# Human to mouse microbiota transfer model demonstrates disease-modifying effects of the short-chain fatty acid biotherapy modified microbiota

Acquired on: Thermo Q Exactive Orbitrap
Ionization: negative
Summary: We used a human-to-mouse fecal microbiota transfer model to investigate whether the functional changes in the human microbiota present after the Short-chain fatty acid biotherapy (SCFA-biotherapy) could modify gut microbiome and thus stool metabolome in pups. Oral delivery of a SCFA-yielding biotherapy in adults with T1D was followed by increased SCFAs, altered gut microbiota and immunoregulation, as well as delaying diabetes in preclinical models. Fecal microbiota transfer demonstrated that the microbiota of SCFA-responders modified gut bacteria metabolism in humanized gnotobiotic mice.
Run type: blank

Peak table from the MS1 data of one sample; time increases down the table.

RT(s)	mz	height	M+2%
905	105.936	7.3e4	-
905	368.839	6.5e4	-
906	164.035	6.1e4	-
907	632.715	5.0e4	-
907	479.782	4.7e4	-
907	457.792	4.2e4	-
907	441.816	4.0e4	-
908	288.897	6.7e4	-
908	372.878	3.9e4	-
908	407.817	3.8e4	-
909	532.764	1.2e5	-
909	385.826	4.5e4	-
909	438.808	4.4e4	-
909	307.869	4.1e4	-
910	466.790	1.1e5	-
910	554.754	6.1e4	-
910	654.701	6.0e4	-
911	360.826	1.4e5	-
911	103.999	1.3e5	-
911	429.806	6.4e4	-
911	488.779	5.3e4	-
911	446.796	4.5e4	-
911	324.856	3.8e4	-
912	490.776	4.0e4	-
913	418.812	6.2e4	-
913	328.850	4.8e4	-
914	280.961	6.1e4	-
915	426.798	1.8e5	-
915	296.935	4.5e4	-
915	111.020	3.6e4	-
915	648.689	6.0e4	-
915	214.989	5.8e4	-
916	136.037	4.9e4	-
916	266.914	4.8e4	-
916	460.775	3.6e4	-
917	448.789	1.6e5	-
917	320.835	6.3e4	-
917	388.852	5.4e4	-
917	468.787	5.1e4	-
917	376.824	3.6e4	-
918	548.739	1.4e5	-
918	174.996	1.3e5	-
918	626.715	3.9e4	-
919	160.944	7.6e4	-
919	116.951	6.9e4	-
919	100.979	3.8e4	-
920	428.797	4.1e4	-
921	382.818	1.6e5	-
921	437.794	4.7e4	-
922	476.775	3.5e4	-
923	119.030	6.2e4	-
923	365.829	5.9e4	-
923	393.813	3.6e4	-
924	526.755	6.5e4	-
924	670.676	6.2e4	-
924	504.752	4.6e4	-
924	94.991	4.4e4	-
924	100.997	4.2e4	-
924	237.010	3.9e4	-
924	202.072	3.7e4	-
925	136.050	5.2e4	-
925	487.768	4.2e4	-
926	119.043	1.1e5	-
926	159.036	7.7e4	-
926	175.009	6.7e4	-
927	384.814	5.6e4	-
927	770.631	3.6e4	-
927	792.613	3.6e4	-
929	434.786	5.2e4	-
930	482.764	9.0e4	-
930	808.587	4.5e4	-
930	488.808	4.5e4	-
931	586.701	5.7e4	-
931	453.767	4.8e4	-
932	206.911	6.8e4	-
932	686.651	6.4e4	-
932	445.780	6.3e4	-
932	160.963	5.8e4	-
932	160.971	5.2e4	-
933	116.948	3.7e4	-
934	500.738	6.7e4	-
934	570.727	5.2e4	-
934	522.723	4.2e4	-
934	143.071	3.8e4	-
935	464.763	1.8e5	-
935	664.666	6.8e4	-
935	484.763	6.4e4	-
935	466.761	5.7e4	-
935	520.725	3.9e4	-
935	338.845	8.7e4	-
935	160.936	7.4e4	-
935	116.966	6.8e4	-
936	564.713	1.2e5	-
936	404.826	1.2e5	-
936	116.951	1.1e5	-
936	116.944	8.0e4	-
936	626.716	5.1e4	-
936	802.580	3.7e4	-
936	450.760	3.7e4	-
937	147.030	7.2e4	-
937	553.722	4.3e4	-
937	366.868	4.0e4	-
937	544.730	4.0e4	-
938	304.870	1.2e5	-
939	161.957	4.3e4	-
940	542.733	9.7e4	-
940	160.963	8.7e4	-
940	493.755	4.3e4	-
941	566.709	4.6e4	-
942	160.975	4.3e4	-
942	520.722	4.1e4	-
943	764.620	4.9e4	-
943	115.004	4.1e4	-
943	98.949	3.9e4	-
944	504.783	9.0e4	-
944	602.675	5.5e4	-
944	444.773	4.8e4	-
944	511.731	3.8e4	-
944	162.940	3.7e4	-
945	362.821	5.6e4	-
946	398.791	1.8e5	-
947	682.640	4.1e4	-
947	492.753	3.9e4	-
947	704.619	3.9e4	-
948	580.688	1.3e5	-
948	604.738	7.2e4	-
948	272.864	4.8e4	-
949	702.624	6.1e4	-
949	508.731	4.4e4	-
949	489.751	4.2e4	-
949	503.743	3.9e4	-
950	116.951	1.7e5	-
950	543.732	4.3e4	-
950	527.205	4.1e4	-
950	824.560	4.0e4	-
950	764.629	3.8e4	-
951	344.824	8.5e4	-
952	650.680	4.9e4	-
952	520.720	4.3e4	-
952	139.987	3.7e4	-
953	642.691	8.6e4	-
953	482.734	7.9e4	-
953	618.649	6.1e4	-
953	734.573	5.4e4	-
954	87.009	5.3e4	-
954	100.040	4.2e4	-
955	287.080	5.3e4	-
955	98.025	3.9e4	-
956	160.975	1.1e5	-
956	207.998	9.3e4	-
956	261.137	5.5e4	-
956	262.878	5.2e4	-
956	481.765	4.5e4	-
957	164.009	6.6e4	-
957	780.602	5.8e4	-
958	582.686	6.8e4	-
958	550.722	5.5e4	-
958	104.035	4.6e4	-
958	704.691	4.1e4	-
958	644.688	4.1e4	-
959	116.945	1.3e5	-
959	742.646	5.2e4	-
959	842.603	4.6e4	-
959	199.134	4.0e4	-
960	680.642	8.5e4	-
960	185.106	6.1e4	-
960	818.558	5.5e4	-
960	119.050	4.4e4	-
960	288.075	3.8e4	-
960	95.996	3.7e4	-
961	253.119	5.5e4	-
961	447.763	4.8e4	-
961	590.707	4.4e4	-
961	119.035	3.9e4	-
961	156.067	3.8e4	-
961	459.749	3.7e4	-
962	792.615	3.6e4	-
963	571.729	4.1e4	-
964	856.512	6.0e4	-
964	135.031	3.9e4	-
965	525.208	9.9e4	-
965	107.934	4.8e4	-
965	439.774	4.3e4	-
966	566.697	6.3e4	-
966	500.738	4.6e4	-
966	157.051	4.0e4	-
966	204.939	4.0e4	-
967	160.960	1.1e5	-
967	547.717	5.9e4	-
967	509.729	5.2e4	-
967	272.864	4.7e4	-
967	168.050	4.5e4	-
967	167.057	4.3e4	-
968	497.741	7.6e4	-
968	125.036	4.8e4	-
968	589.709	4.7e4	-
968	140.973	4.2e4	-
968	138.056	3.6e4	-
969	718.600	6.8e4	-
969	378.798	6.0e4	-
969	183.935	5.4e4	-
969	597.385	4.9e4	-
969	174.950	4.7e4	-
970	575.684	6.4e4	-
970	103.015	4.7e4	-
970	639.687	4.4e4	-
970	197.046	3.8e4	-
970	162.941	3.7e4	-
971	734.574	6.3e4	-
971	284.268	5.1e4	-
971	196.932	4.9e4	-
971	585.675	4.3e4	-
971	115.004	3.8e4	-
972	139.964	7.7e4	-
972	206.897	7.6e4	-
972	161.945	6.5e4	-
972	87.009	6.1e4	-
972	250.145	4.0e4	-
972	402.814	4.0e4	-
973	158.950	5.4e4	-
973	521.755	5.1e4	-
973	91.022	4.0e4	-
974	88.040	7.0e4	-
974	478.762	6.6e4	-
974	548.717	6.0e4	-
974	356.818	5.6e4	-
975	537.729	7.9e4	-
975	609.685	5.3e4	-
975	222.924	4.9e4	-
975	447.763	4.2e4	-
976	528.741	8.4e4	-
976	529.740	6.9e4	-
976	554.674	6.2e4	-
976	100.989	4.9e4	-
977	160.975	1.5e5	-
977	160.967	1.4e5	-
977	92.065	4.5e4	-
978	163.951	8.1e4	-
979	221.154	1.6e5	-
979	567.695	8.3e4	-
979	269.045	6.7e4	-
979	606.685	6.4e4	-
979	270.848	5.2e4	-
979	339.819	4.8e4	-
980	758.618	1.2e5	-
980	566.697	6.0e4	-
981	586.708	6.0e4	-
981	555.707	5.3e4	-
981	297.243	5.2e4	-
981	659.663	5.1e4	-
981	505.729	5.0e4	-
981	284.267	4.2e4	-
981	87.045	4.0e4	-
981	96.960	1.5e5	-
981	103.004	1.4e5	-
981	720.665	1.2e5	-
981	220.147	8.3e4	-
981	111.020	4.9e4	-
981	204.940	4.2e4	-
982	489.231	1.5e5	-
982	183.965	1.2e5	-
982	284.886	1.1e5	-
982	139.963	9.4e4	-
982	552.677	9.1e4	-
982	216.907	9.0e4	-
982	858.578	8.8e4	-
982	547.718	7.6e4	-
982	698.684	7.4e4	-
982	394.806	5.3e4	-
982	235.170	4.9e4	-
982	92.933	4.1e4	-
983	238.898	1.8e5	-
983	160.931	1.7e5	-
983	116.942	1.5e5	-
983	160.971	1.4e5	-
983	514.714	9.7e4	-
983	482.799	9.1e4	-
983	560.706	8.2e4	-
983	362.795	7.5e4	-
983	139.995	6.5e4	-
983	95.992	6.1e4	-
983	220.875	5.2e4	-
984	182.939	7.1e4	-
984	820.622	6.0e4	-
984	116.934	6.0e4	-
984	135.045	5.0e4	-
985	498.740	1.0e5	-
985	796.575	8.5e4	-
985	648.674	7.6e4	-
985	266.010	6.4e4	-
985	374.797	6.1e4	-
985	722.663	5.9e4	-
985	439.774	5.9e4	-
985	637.685	5.7e4	-
985	750.548	5.3e4	-
986	296.850	7.5e4	-
986	529.741	6.6e4	-
986	202.901	6.4e4	-
986	836.598	6.2e4	-
986	708.636	5.7e4	-
986	242.220	4.8e4	-
987	184.929	1.7e5	-
987	340.814	1.6e5	-
987	158.937	1.5e5	-
987	160.924	1.3e5	-
987	437.775	1.1e5	-
987	284.986	9.3e4	-
987	650.596	8.3e4	-
987	475.730	7.5e4	-
987	171.139	5.7e4	-
987	119.961	5.4e4	-
987	262.878	5.2e4	-
988	698.684	1.1e5	-
988	157.940	1.1e5	-
988	182.910	1.0e5	-
988	734.574	8.6e4	-
988	760.617	8.4e4	-
988	517.716	8.2e4	-
988	174.950	7.4e4	-
988	338.843	7.0e4	-
989	714.592	1.0e5	-
989	194.908	1.0e5	-
989	375.776	9.1e4	-
989	566.698	8.8e4	-
989	539.731	8.6e4	-
989	548.717	8.5e4	-
989	478.761	6.9e4	-
990	198.898	1.8e5	-
990	622.709	1.0e5	-
990	159.965	9.7e4	-
990	378.795	8.5e4	-
990	178.934	8.4e4	-
990	155.919	8.1e4	-
990	220.878	6.9e4	-
990	136.923	6.5e4	-
990	270.849	6.0e4	-
990	740.640	5.9e4	-
990	356.817	5.4e4	-
991	500.772	1.8e5	-
991	522.753	1.5e5	-
991	378.769	1.4e5	-
991	490.306	1.2e5	-
991	115.975	1.1e5	-
991	598.660	9.1e4	-
991	489.753	8.0e4	-
991	139.964	7.4e4	-
991	90.974	6.9e4	-
991	95.997	4.8e4	-
991	92.933	3.6e4	-
992	676.637	1.5e5	-
992	337.821	1.4e5	-
992	399.820	1.1e5	-
992	226.164	1.1e5	-
992	540.728	8.6e4	-
992	142.051	6.9e4	-
992	172.881	6.5e4	-
992	92.065	4.5e4	-
993	712.594	1.5e5	-
993	582.755	7.8e4	-
994	179.929	1.2e5	-
994	530.687	6.5e4	-
994	362.860	1.5e5	-
994	123.980	1.2e5	-
994	236.822	7.8e4	-
994	814.547	7.4e4	-
994	140.973	6.2e4	-
994	597.385	5.6e4	-
994	115.003	4.3e4	-
995	134.926	1.6e5	-
995	117.955	9.4e4	-
995	240.883	8.9e4	-
995	402.814	7.3e4	-
995	103.015	4.4e4	-
995	120.962	4.2e4	-
995	161.003	4.0e4	-
995	182.924	3.7e4	-
996	715.471	1.7e5	-
996	385.234	9.1e4	-
996	798.641	6.7e4	-
996	652.594	6.6e4	-
996	487.749	6.4e4	-
996	374.797	5.9e4	-
997	210.882	1.4e5	-
997	634.621	1.3e5	-
997	141.979	9.2e4	-
997	183.935	8.6e4	-
997	606.684	6.3e4	-
998	140.940	1.4e5	-
998	576.681	1.4e5	-
998	130.975	1.4e5	-
998	738.638	1.3e5	-
998	217.919	9.2e4	-
998	486.750	8.6e4	-
998	194.937	8.4e4	-
998	176.910	7.9e4	-
998	386.034	7.8e4	-
998	233.155	5.2e4	-
998	752.548	5.2e4	-
999	600.728	1.1e5	-
999	524.706	8.0e4	-
